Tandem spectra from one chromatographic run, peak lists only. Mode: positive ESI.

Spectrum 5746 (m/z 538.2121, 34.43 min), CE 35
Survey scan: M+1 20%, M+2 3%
large (>25%) | 207.093 249.135 313.034 345.149 353.047 359.022
small (<25%) | 230.951 261.164 284.925 302.997 327.044 358.278 484.778 520.444

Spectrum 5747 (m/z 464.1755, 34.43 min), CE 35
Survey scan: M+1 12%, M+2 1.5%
large (>25%) | 162.911 320.319 320.960 338.977
small (<25%) | 144.972 266.909 288.046 302.342 303.129 338.101 356.148 383.242 445.274 446.325

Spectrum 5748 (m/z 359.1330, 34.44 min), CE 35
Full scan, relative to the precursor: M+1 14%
large (>25%) | 313.060
small (<25%) | 151.022 169.101 294.774 323.155 341.331

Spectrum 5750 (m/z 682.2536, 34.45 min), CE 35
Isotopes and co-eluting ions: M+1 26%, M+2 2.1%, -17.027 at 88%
large (>25%) | 504.998 519.440 663.836 664.639 672.815
small (<25%) | 203.144 316.353 501.226 545.345 601.359 615.958 646.193 651.232 661.725

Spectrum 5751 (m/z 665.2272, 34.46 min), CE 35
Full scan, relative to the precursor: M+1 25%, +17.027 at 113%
large (>25%) | 502.347 609.575 628.505 647.361
small (<25%) | 355.120 359.996 444.946 489.298 536.296 549.892 600.294 642.431 646.112 653.993

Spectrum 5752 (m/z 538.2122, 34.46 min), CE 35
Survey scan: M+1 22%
large (>25%) | 207.124 249.052 261.122 313.162 345.069 353.176 358.345 359.032
small (<25%) | 230.931 237.084 285.071 327.167 388.944 484.943

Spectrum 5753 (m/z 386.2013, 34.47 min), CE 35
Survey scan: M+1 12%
large (>25%) | 258.936 295.115 369.130
small (<25%) | 114.956 132.993 206.832 237.042 241.180 257.978 294.346 305.093 340.682 367.669 377.030

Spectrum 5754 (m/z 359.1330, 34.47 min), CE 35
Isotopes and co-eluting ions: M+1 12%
large (>25%) | 313.038 340.364 341.203
small (<25%) | 151.082 169.093 181.013 211.117 295.100 296.283 311.715 314.352 323.357 329.409 342.220

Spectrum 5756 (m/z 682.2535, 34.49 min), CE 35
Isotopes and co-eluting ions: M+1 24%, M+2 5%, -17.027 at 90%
large (>25%) | 433.256 476.309 486.978 502.274 512.586 519.228 549.331 646.356 663.833 664.728
small (<25%) | 365.423 501.337 518.285 660.607

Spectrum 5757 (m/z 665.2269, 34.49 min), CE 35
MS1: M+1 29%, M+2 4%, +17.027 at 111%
large (>25%) | 274.162 332.932 403.265 427.000 489.280 503.360 525.314 535.162 543.290 559.918 619.112 646.283 647.309 652.630

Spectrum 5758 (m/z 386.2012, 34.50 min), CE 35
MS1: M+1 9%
large (>25%) | 295.054 368.186 368.990
small (<25%) | 115.001 132.995 206.845 223.032 224.154 236.960 258.123 258.882 340.260 374.405 377.931

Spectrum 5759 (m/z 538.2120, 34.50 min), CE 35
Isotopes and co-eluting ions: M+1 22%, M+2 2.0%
large (>25%) | 249.007 261.183 272.099 313.165 345.167 353.054 358.750 520.329
small (<25%) | 207.117 231.143 285.005 377.094 388.834 484.937

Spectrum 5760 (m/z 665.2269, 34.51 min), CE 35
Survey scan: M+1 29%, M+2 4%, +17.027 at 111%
large (>25%) | 308.194 328.327 514.755 596.211 601.419 604.588 608.103 634.972 647.447
small (<25%) | 485.584 489.422 512.902 538.803 648.324

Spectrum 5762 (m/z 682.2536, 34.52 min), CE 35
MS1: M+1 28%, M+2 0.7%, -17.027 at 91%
large (>25%) | 520.322 663.137 664.297
small (<25%) | 407.164 486.904 519.361 550.304 614.134 615.323 637.948 646.910 656.427 659.887 665.237

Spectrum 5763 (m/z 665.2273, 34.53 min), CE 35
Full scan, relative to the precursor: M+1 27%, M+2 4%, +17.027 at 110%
large (>25%) | 503.347 647.248 655.880
small (<25%) | 341.096 417.328 489.176 502.384 517.198 521.034 524.133 532.655 621.503 628.526 646.335

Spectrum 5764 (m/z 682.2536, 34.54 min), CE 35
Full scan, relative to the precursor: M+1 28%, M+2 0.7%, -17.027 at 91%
large (>25%) | 624.723 640.588 653.255 664.443 665.374
small (<25%) | 316.327 341.309 512.367 520.510 538.761 589.108 595.165 596.592 613.031

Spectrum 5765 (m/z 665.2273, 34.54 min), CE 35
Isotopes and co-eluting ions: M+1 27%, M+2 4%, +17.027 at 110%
large (>25%) | 456.728 457.702 490.110 497.295 504.351 543.745 590.944 593.153 601.347 613.376 631.019 647.652 648.445
small (<25%) | 650.703

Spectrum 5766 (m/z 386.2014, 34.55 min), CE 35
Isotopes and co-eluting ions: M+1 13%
large (>25%) | 236.793 295.096 368.280 369.055
small (<25%) | 115.024 162.935 207.015 209.085 223.166 258.248 258.989 268.183 316.170 339.790

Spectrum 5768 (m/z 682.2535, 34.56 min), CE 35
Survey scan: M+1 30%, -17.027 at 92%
large (>25%) | 519.360 664.735
small (<25%) | 341.232 387.731 472.673 512.405 549.349 550.382 607.908 643.252 646.410 663.436 665.525 672.904

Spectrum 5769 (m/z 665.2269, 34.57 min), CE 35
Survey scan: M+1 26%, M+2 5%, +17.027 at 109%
large (>25%) | 333.287 373.200 485.462 502.356 503.247 535.345 579.260 628.166 646.210 647.302
small (<25%) | 458.550 520.362 603.649 629.185

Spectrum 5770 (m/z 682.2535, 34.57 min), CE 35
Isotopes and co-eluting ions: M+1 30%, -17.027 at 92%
large (>25%) | 512.514 624.683 665.420 666.275
small (<25%) | 316.212 424.442 457.506 477.465 550.826 628.919 657.376 662.715 670.965 673.659

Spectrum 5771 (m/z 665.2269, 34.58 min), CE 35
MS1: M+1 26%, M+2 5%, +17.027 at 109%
large (>25%) | 525.362 622.140 627.674 634.655 647.520 648.520
small (<25%) | 269.188 449.309 484.369 485.378 494.813 504.365 569.096 597.187

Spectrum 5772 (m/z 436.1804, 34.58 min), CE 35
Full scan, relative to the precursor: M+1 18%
large (>25%) | 191.037 238.845 390.987 400.197 400.985 417.347 418.281 419.105
small (<25%) | 220.991 238.208 382.300 399.324 411.840 427.198

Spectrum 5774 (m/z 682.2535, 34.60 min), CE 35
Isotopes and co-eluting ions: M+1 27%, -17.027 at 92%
large (>25%) | 282.070 316.207 323.241 486.780 488.067 519.428 520.364 549.481 592.165 593.331 632.649 646.650 664.181 664.966

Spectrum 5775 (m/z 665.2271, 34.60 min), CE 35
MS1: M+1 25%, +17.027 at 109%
large (>25%) | 502.164 503.128 532.344 567.261 607.637 634.467 646.343 647.373
small (<25%) | 483.972 489.095 499.685 504.021 619.362 621.311

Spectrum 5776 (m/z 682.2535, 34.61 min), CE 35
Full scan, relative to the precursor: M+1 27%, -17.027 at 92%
large (>25%) | 316.287 434.348 457.258 544.930 616.434 624.493 639.252 655.302 664.521 665.383 666.138 671.509
small (<25%) | 558.447 618.313

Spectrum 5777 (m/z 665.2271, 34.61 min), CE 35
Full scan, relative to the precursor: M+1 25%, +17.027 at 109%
large (>25%) | 322.373 409.359 428.443 490.381 494.245 504.148 515.812 618.023 629.397 638.609 647.465 648.372 654.892 657.493

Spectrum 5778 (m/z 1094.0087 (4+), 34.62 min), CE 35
large (>25%) | 852.786 871.594 888.683 920.549 1162.392 1164.657 1305.005 1693.229
small (<25%) | 985.176 1010.059 1101.465 1523.964

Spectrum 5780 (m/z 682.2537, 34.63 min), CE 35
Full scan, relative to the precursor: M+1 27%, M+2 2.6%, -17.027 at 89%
large (>25%) | 646.897 663.432 664.415
small (<25%) | 310.113 324.905 445.280 457.094 484.689 502.694 598.016 620.593 628.572 665.228 665.980

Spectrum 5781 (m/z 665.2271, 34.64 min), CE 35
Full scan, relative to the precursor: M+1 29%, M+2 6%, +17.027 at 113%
large (>25%) | 489.399 502.133 503.279 532.352 540.306 596.029 621.555 647.235
small (<25%) | 225.192 365.710 494.831 517.346 533.220 655.905

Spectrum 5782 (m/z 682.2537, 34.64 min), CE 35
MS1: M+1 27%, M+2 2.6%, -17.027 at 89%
large (>25%) | 498.720 534.737 639.147 664.337 665.241
small (<25%) | 293.970 391.888 405.180 441.204 461.236 484.433 520.407 521.238 625.297

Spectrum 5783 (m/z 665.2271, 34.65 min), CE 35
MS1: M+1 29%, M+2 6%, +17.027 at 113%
large (>25%) | 504.068 604.881 621.303 647.348 652.218 656.550
small (<25%) | 486.048 540.768 572.966 601.203 619.852 622.232 631.652 648.499

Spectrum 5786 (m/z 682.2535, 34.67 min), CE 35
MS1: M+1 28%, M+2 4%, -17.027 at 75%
large (>25%) | 532.393 564.263 591.515 636.001 647.033 659.847 663.459 664.333 665.218 672.654
small (<25%) | 246.731 484.536 498.053 502.533

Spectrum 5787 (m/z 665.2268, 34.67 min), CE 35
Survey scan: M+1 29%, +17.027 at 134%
large (>25%) | 270.110 373.115 387.125 398.419 411.491 485.031 502.404 503.341 535.593 549.058 632.371 646.197 647.265
small (<25%) | 482.391

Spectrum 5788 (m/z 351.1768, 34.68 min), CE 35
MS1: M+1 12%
large (>25%) | 248.166 266.107
small (<25%) | 214.199 292.133 333.165

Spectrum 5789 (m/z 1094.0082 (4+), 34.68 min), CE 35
large (>25%) | 964.448 1014.351 1025.239 1029.575 1162.185 1299.899 1304.717 1366.682 1430.864 1896.922
small (<25%) | 830.385 883.025 1101.848 1762.109

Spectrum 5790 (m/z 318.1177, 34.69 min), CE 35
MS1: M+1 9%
large (>25%) | 139.059 300.244 300.969
small (<25%) | 155.961 180.106 201.017 229.029 251.168 272.260 276.238 290.204 299.246 312.312

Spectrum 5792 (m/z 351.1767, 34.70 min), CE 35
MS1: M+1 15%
large (>25%) | 266.093
small (<25%) | 214.200 248.185 333.209

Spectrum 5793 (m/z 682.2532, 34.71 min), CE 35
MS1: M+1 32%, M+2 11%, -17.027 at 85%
large (>25%) | 324.968 498.404 519.281 553.131 560.717 569.482 601.562 615.925 623.390 651.594 660.991 663.585 664.559 665.667

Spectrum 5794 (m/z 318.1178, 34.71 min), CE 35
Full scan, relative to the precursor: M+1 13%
large (>25%) | 138.973 300.028 300.755
small (<25%) | 156.130 179.927 229.189 239.077 272.185 274.201 275.107 283.059 290.110 308.700 309.323

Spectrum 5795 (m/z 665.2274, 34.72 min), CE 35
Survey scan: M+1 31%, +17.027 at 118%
large (>25%) | 385.210 396.063 452.939 502.279 503.227 531.131 562.452 570.422 591.960 621.259 640.570 647.118 647.732 649.191

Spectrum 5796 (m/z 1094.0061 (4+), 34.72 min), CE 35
large (>25%) | 324.061 416.192 594.974 727.514 1000.224 1118.402 1180.914 1305.506 1309.108 1405.434 1692.923 1706.912 1745.928 1771.205

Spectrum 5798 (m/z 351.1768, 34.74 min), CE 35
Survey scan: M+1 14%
large (>25%) | 248.252 266.102
small (<25%) | 214.056 333.273

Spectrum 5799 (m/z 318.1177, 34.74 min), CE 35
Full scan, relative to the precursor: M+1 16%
large (>25%) | 139.034 300.279 300.988
small (<25%) | 121.015 156.081 180.010 229.023 252.232 253.971 272.199 275.221 286.875 290.250 309.219

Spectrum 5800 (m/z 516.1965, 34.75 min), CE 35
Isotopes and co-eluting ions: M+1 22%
large (>25%) | 443.295 472.288
small (<25%) | 248.960 275.184 292.196 293.239 310.209 354.214 387.254 399.255 455.289

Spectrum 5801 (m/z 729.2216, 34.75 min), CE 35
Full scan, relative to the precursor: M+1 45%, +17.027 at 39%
large (>25%) | 553.390 567.284
small (<25%) | 387.323 400.057 416.289 507.539 523.194 566.282 596.094 597.201 600.304 708.545 710.698 719.553

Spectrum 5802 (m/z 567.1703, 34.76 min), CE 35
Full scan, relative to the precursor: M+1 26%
large (>25%) | 265.156 273.243 314.991 369.139 405.086 435.006 446.136 459.232 531.028 532.310 548.397 549.380
small (<25%) | 229.112 237.063

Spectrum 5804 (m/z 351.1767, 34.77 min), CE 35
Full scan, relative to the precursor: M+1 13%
large (>25%) | 266.080
small (<25%) | 214.186 248.178 333.178

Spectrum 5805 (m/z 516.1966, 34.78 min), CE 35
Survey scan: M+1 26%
large (>25%) | 443.255 472.369
small (<25%) | 249.055 275.185 292.137 293.268 310.200 354.253 387.248 455.300

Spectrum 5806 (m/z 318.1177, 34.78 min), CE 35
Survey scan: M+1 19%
large (>25%) | 138.939 300.202 300.964
small (<25%) | 121.059 156.029 180.147 201.104 229.080 272.055 275.084 282.296 287.109 289.991 308.786

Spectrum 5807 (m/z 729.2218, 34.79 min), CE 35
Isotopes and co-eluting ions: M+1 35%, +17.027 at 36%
large (>25%) | 400.373 553.518 591.096 672.549 685.627
small (<25%) | 302.987 507.331 525.389 635.604 654.545 683.445 694.750 711.292 715.444

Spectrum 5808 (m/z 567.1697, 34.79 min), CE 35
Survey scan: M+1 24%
large (>25%) | 265.132 405.176 435.144 530.848 548.388 549.433 557.802
small (<25%) | 237.191 295.207 351.135 437.075 488.025 503.309 551.577

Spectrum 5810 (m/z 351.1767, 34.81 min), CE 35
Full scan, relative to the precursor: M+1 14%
large (>25%) | 266.072
small (<25%) | 248.127 333.211

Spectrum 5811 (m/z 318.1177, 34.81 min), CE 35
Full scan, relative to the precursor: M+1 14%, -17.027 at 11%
large (>25%) | 139.041
small (<25%) | 121.084 156.130 180.104 229.153 261.076 272.150 290.225 295.199 298.854 299.823

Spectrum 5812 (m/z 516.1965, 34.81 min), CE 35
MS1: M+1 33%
large (>25%) | 443.254 472.312
small (<25%) | 249.014 275.214 292.170 293.266 310.222 354.205 387.302 455.379 498.238

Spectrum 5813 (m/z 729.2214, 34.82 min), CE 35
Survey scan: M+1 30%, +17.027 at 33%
large (>25%) | 553.348 710.913
small (<25%) | 400.422 501.009 546.739 551.744 566.308 567.541 591.280 597.240 641.596 683.430 685.068 701.858

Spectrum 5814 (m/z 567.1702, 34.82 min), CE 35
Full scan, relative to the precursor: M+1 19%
large (>25%) | 265.117 283.053 312.833 405.260 531.011 532.303 548.345 549.239 557.839
small (<25%) | 237.045 273.230 315.034 398.482 443.286

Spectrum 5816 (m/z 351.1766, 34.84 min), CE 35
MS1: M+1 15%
large (>25%) | 266.086
small (<25%) | 248.185 333.208

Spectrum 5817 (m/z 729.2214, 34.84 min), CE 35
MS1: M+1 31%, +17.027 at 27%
large (>25%) | 553.430 567.247 710.848 711.643
small (<25%) | 444.458 459.455 480.430 530.948 597.279 600.032 642.665 669.980 675.388 683.230

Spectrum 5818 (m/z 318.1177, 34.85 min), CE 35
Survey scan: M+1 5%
large (>25%) | 139.077 300.087 300.972
small (<25%) | 156.083 180.028 197.091 208.050 228.923 266.247 272.017 290.249 295.295 306.667 308.934

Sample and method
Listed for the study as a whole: Petroselinum crispum, blank sample
Mass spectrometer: LTQ-FT (Thermo Fisher Scientific)
Sample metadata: tissue: root; treatment: cultivation shelf grown; organism: Petroselinum crispum; cultivar: Paramount
Data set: LC-MS analysis of parsley
